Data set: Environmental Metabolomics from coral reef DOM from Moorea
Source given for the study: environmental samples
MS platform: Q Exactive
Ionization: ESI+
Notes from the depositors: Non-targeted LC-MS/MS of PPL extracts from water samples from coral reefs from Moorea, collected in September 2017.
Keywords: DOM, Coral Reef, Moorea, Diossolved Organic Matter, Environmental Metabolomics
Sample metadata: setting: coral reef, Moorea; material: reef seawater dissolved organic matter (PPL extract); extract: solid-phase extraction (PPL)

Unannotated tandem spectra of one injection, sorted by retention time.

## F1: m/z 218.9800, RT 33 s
#m/z|int
200.973|0.71
195.974|0.15
190.989|1.00
182.962|0.04
172.978|0.10
162.994|0.15
159.065|0.06
153.010|0.06
134.999|0.16
84.960|0.16

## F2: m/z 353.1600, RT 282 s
#m/z|int
353.163|0.93
336.146|0.50
335.152|1.00
335.112|0.33
321.146|0.38
317.139|0.58
307.155|0.30
289.144|0.77
289.109|0.36
275.129|0.29
271.133|0.41
261.112|0.41
257.117|0.40
243.138|0.43
243.101|0.32
233.116|0.38
229.121|0.58
215.107|0.49
211.113|0.28
201.127|0.39
201.091|0.28
187.112|0.32
183.117|0.33
173.096|0.47
171.117|0.31
163.076|0.30
161.096|0.35
159.117|0.30
157.102|0.39
151.076|0.28
145.102|0.41
133.101|0.29
131.086|0.28
119.086|0.31
109.065|0.34
107.086|0.28

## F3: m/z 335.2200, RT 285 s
#m/z|int
317.186|0.73
317.142|0.81
317.104|0.32
303.134|1.00
299.129|0.39
289.145|0.67
289.113|0.31
275.133|0.39
273.122|0.39
271.134|0.56
257.119|0.38
253.123|0.38
247.145|0.32
243.138|0.34
229.123|0.43
225.128|0.35
215.107|0.45
211.112|0.47
203.107|0.31
201.128|0.38
201.091|0.43
187.111|0.50
185.132|0.34
173.097|0.44
171.117|0.32
159.081|0.30
157.101|0.43
147.081|0.30
145.101|0.31
138.091|0.46
138.055|0.31
122.096|0.37
119.086|0.31
109.065|0.41
107.086|0.40
89.060|0.49

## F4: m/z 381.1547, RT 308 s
#m/z|int
364.180|0.30
363.142|1.00
349.134|0.41
346.172|0.30
345.171|0.41
345.134|0.57
335.150|0.44
331.122|0.29
317.175|0.30
317.139|0.72
303.124|0.42
299.164|0.35
299.128|0.46
289.144|0.30
285.146|0.33
285.115|0.33
275.129|0.42
271.133|0.52
257.118|0.40
243.137|0.37
229.122|0.55
225.127|0.31
217.123|0.29
215.108|0.42
211.113|0.38
201.091|0.33
199.112|0.34
187.111|0.34
173.097|0.46
171.117|0.36
159.081|0.31
157.101|0.40
145.101|0.30
135.081|0.30
133.101|0.33
107.086|0.30

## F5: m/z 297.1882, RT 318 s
#m/z|int
297.191|1.00
279.160|0.08
279.123|0.16
261.149|0.09
261.111|0.09
251.128|0.12
237.167|0.10
233.118|0.16
219.102|0.16
205.123|0.19
201.091|0.10
198.121|0.10
197.118|0.09
191.107|0.16
187.112|0.12
177.091|0.12
173.097|0.13
161.096|0.08
159.117|0.09
159.081|0.11
149.096|0.10
147.117|0.09
145.102|0.13
135.081|0.09
133.101|0.15
131.086|0.09
123.080|0.12
121.101|0.12
119.086|0.12
109.101|0.21
109.065|0.09
107.086|0.15
105.070|0.09
95.086|0.16
93.070|0.11
81.070|0.13

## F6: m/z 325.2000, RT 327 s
#m/z|int
325.199|0.56
307.154|0.68
289.180|0.39
289.143|0.31
271.169|0.43
261.148|0.34
251.127|0.43
245.154|0.39
233.117|0.77
229.123|0.31
219.102|0.32
217.159|0.63
215.107|0.44
205.123|1.00
201.092|0.34
191.107|0.35
187.112|0.77
179.107|0.48
175.112|0.31
173.133|0.33
173.097|0.46
165.091|0.42
161.096|0.40
159.117|0.68
159.081|0.32
149.096|0.77
145.101|0.40
135.081|0.44
133.101|0.54
121.101|0.39
119.086|0.39
109.065|0.41
107.086|0.66
105.070|0.34
95.086|0.34
93.070|0.36

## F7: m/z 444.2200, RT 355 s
#m/z|int
427.151|0.47
409.189|0.63
409.149|1.00
395.171|0.42
395.134|0.52
391.180|0.83
391.130|0.53
381.154|0.60
377.166|0.55
377.118|0.56
367.139|0.48
363.182|0.53
363.144|0.85
359.150|0.76
349.166|0.63
349.129|0.98
345.168|0.46
335.149|0.48
331.155|0.88
331.118|0.76
321.133|0.51
317.138|0.82
313.144|0.76
303.160|0.46
303.122|0.65
289.140|0.48
285.149|0.56
285.112|0.54
275.128|0.43
271.131|0.56
271.098|0.51
257.117|0.55
243.103|0.51
229.123|0.46
215.108|0.45
89.060|0.67

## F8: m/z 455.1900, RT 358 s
#m/z|int
455.186|1.00
447.348|0.12
438.182|0.11
437.181|0.16
420.171|0.22
419.167|0.10
406.154|0.10
405.157|0.12
387.144|0.17
377.161|0.18
359.149|0.25
345.134|0.12
341.138|0.13
331.154|0.11
327.122|0.14
317.140|0.11
313.143|0.12
299.128|0.10
285.149|0.13
281.117|0.11
271.133|0.12
243.138|0.10
231.102|0.10
229.123|0.11
211.112|0.10
191.107|0.10
175.076|0.10
173.097|0.12
167.071|0.12
159.081|0.10
125.060|0.11
119.086|0.11
109.065|0.12
107.086|0.15
95.049|0.12
81.070|0.10

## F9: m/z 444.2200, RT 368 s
#m/z|int
427.152|0.53
409.196|0.99
409.148|0.86
395.179|0.49
395.125|0.52
391.180|0.89
391.137|0.51
381.150|0.56
377.163|0.91
377.119|0.56
363.183|0.59
363.142|0.66
359.149|0.79
349.165|0.62
349.128|0.82
345.167|0.56
345.136|0.52
335.149|0.55
331.154|1.00
331.117|0.70
317.139|0.73
313.143|0.60
303.159|0.46
303.122|0.63
299.128|0.52
285.149|0.55
285.113|0.42
275.128|0.54
271.134|0.56
257.119|0.42
245.117|0.47
243.102|0.48
231.102|0.42
229.123|0.47
99.044|0.47
89.060|0.57

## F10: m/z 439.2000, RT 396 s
#m/z|int
439.205|1.00
422.189|0.41
421.189|0.50
407.221|0.91
404.177|0.41
403.176|0.31
389.159|0.43
371.150|0.32
361.169|0.47
357.170|0.32
347.148|0.36
343.155|0.60
329.139|0.51
325.143|0.37
315.159|0.42
315.122|0.32
311.128|0.38
301.143|0.42
297.148|0.45
283.133|0.50
269.118|0.43
255.139|0.39
241.123|0.44
229.123|0.33
227.108|0.42
215.109|0.34
199.112|0.41
189.091|0.35
161.096|0.34
157.102|0.35
123.080|0.34
119.086|0.49
109.065|0.49
107.086|0.36
105.070|0.33
95.086|0.33

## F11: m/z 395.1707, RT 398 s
#m/z|int
395.166|1.00
377.157|0.43
363.142|0.34
359.186|0.24
359.148|0.28
345.169|0.26
345.134|0.36
345.052|0.66
331.154|0.36
317.175|0.32
317.139|0.48
303.160|0.23
303.124|0.23
299.164|0.30
299.128|0.41
289.144|0.31
285.149|0.31
285.112|0.27
281.154|0.24
275.128|0.25
271.133|0.43
257.117|0.30
243.138|0.36
239.107|0.27
229.123|0.39
225.128|0.25
215.107|0.30
213.128|0.27
211.112|0.24
201.128|0.26
187.113|0.25
173.096|0.27
171.117|0.28
157.101|0.25
135.081|0.34
121.101|0.25

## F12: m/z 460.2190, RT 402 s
#m/z|int
447.349|0.45
425.181|0.69
411.165|0.65
407.167|0.75
393.153|1.00
379.180|0.43
379.134|0.53
375.143|0.65
365.162|0.67
361.167|0.38
361.130|0.39
351.143|0.42
347.151|0.90
333.134|0.71
319.154|0.39
315.122|0.55
305.138|0.55
301.144|0.46
291.123|0.39
287.128|0.67
273.112|0.58
269.117|0.43
259.133|0.38
255.101|0.38
245.118|0.49
219.102|0.36
191.107|0.36
189.091|0.38
181.086|0.36
177.091|0.36
163.076|0.39
137.060|0.36
123.081|0.38
109.065|0.46
99.044|0.35
95.049|0.36

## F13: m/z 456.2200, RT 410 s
#m/z|int
447.347|0.39
439.202|0.46
421.189|1.00
407.173|0.74
403.174|0.63
393.197|0.39
389.161|0.63
379.180|0.41
375.184|0.46
375.140|0.40
371.149|0.52
361.165|0.73
361.127|0.29
357.170|0.36
347.149|0.44
343.154|0.81
333.170|0.35
333.133|0.31
329.139|0.63
325.143|0.35
315.159|0.54
315.122|0.31
311.128|0.44
301.144|0.47
297.149|0.40
287.128|0.33
283.133|0.48
255.138|0.34
241.123|0.36
215.108|0.31
135.081|0.30
119.086|0.35
114.092|0.38
107.086|0.31
99.044|0.38
95.049|0.33

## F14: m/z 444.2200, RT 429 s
#m/z|int
427.202|0.39
409.189|0.86
395.173|0.82
391.174|0.52
381.194|0.36
377.162|1.00
377.114|0.40
367.180|0.48
363.182|0.40
363.143|0.36
359.149|0.75
349.165|0.90
349.128|0.45
345.171|0.42
345.133|0.59
335.149|0.56
331.154|0.84
317.138|0.76
317.102|0.37
313.143|0.44
303.158|0.49
303.126|0.51
299.128|0.70
289.143|0.53
289.107|0.40
285.148|0.41
285.112|0.48
275.128|0.47
271.133|0.57
257.118|0.54
243.138|0.44
243.103|0.44
229.123|0.40
215.108|0.38
99.044|0.66
89.060|0.35

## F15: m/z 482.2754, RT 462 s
#m/z|int
482.279|0.54
465.219|0.62
447.343|0.48
447.203|1.00
433.191|0.76
415.176|0.86
401.198|0.47
397.163|0.43
387.182|0.72
373.164|0.43
369.168|0.52
355.154|0.43
341.176|0.43
341.138|0.32
337.143|0.36
327.159|0.47
323.164|0.31
309.148|0.43
285.148|0.31
271.133|0.33
267.138|0.34
253.122|0.35
238.144|0.79
229.123|0.36
215.108|0.32
208.134|0.30
173.096|0.37
145.101|0.34
128.071|0.35
123.081|0.32
119.086|0.32
109.065|0.39
107.086|0.36
99.044|0.31
95.049|0.40
93.070|0.31

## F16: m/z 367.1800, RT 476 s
#m/z|int
349.199|0.49
349.171|0.43
335.149|0.51
321.171|0.41
317.176|0.42
317.139|0.65
307.155|0.49
303.159|0.38
289.144|1.00
275.128|0.57
271.170|0.43
271.133|0.69
261.148|0.37
257.154|0.39
257.118|0.71
247.133|0.56
243.139|0.55
233.117|0.42
229.123|0.84
217.123|0.41
215.107|0.65
211.113|0.42
201.128|0.57
197.097|0.37
187.112|0.69
175.112|0.39
173.097|0.46
161.096|0.38
159.117|0.45
157.101|0.39
145.102|0.39
133.101|0.52
121.102|0.42
119.086|0.46
109.065|0.44
107.086|0.50

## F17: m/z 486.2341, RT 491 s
#m/z|int
486.240|1.00
451.198|0.41
447.347|0.20
437.178|0.45
419.165|0.58
405.154|0.22
391.176|0.48
387.143|0.33
377.158|0.34
373.165|0.32
359.149|0.49
345.171|0.25
341.139|0.33
331.155|0.35
327.123|0.33
317.139|0.25
313.143|0.28
299.128|0.26
285.149|0.21
285.112|0.18
281.117|0.22
257.117|0.28
253.125|0.31
243.139|0.19
243.102|0.18
241.123|0.23
239.108|0.18
215.107|0.19
211.112|0.19
135.080|0.32
127.076|0.18
109.065|0.20
107.086|0.18
99.044|0.50
89.060|0.21
81.070|0.18

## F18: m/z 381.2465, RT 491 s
#m/z|int
381.247|1.00
331.156|0.04
315.232|0.05
303.160|0.04
289.144|0.05
271.134|0.05
243.138|0.06
229.123|0.05
205.159|0.07
191.143|0.04
187.148|0.05
177.128|0.15
171.117|0.06
161.133|0.05
161.096|0.05
159.117|0.07
147.081|0.06
145.101|0.06
139.112|0.05
135.117|0.05
133.101|0.09
131.086|0.06
123.081|0.06
121.101|0.13
121.065|0.07
119.086|0.09
109.101|0.05
109.065|0.06
107.086|0.08
105.070|0.10
97.065|0.07
95.086|0.11
93.070|0.14
91.054|0.06
81.070|0.13
79.054|0.09

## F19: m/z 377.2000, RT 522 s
#m/z|int
377.195|1.00
359.185|0.35
345.170|0.47
331.190|0.25
327.160|0.41
299.164|0.63
285.148|0.40
281.153|0.30
271.168|0.31
271.133|0.23
267.138|0.40
257.154|0.33
253.160|0.27
253.122|0.23
243.138|0.23
239.143|0.35
239.106|0.24
229.122|0.29
225.129|0.32
211.113|0.24
199.113|0.24
173.096|0.24
171.117|0.29
161.096|0.24
159.117|0.28
157.101|0.32
145.101|0.23
135.080|0.26
121.101|0.27
119.085|0.33
115.076|0.43
109.065|0.25
107.086|0.28
105.070|0.25
95.086|0.25
93.070|0.27

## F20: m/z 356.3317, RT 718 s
#m/z|int
356.332|1.00
338.285|0.03
324.269|0.02
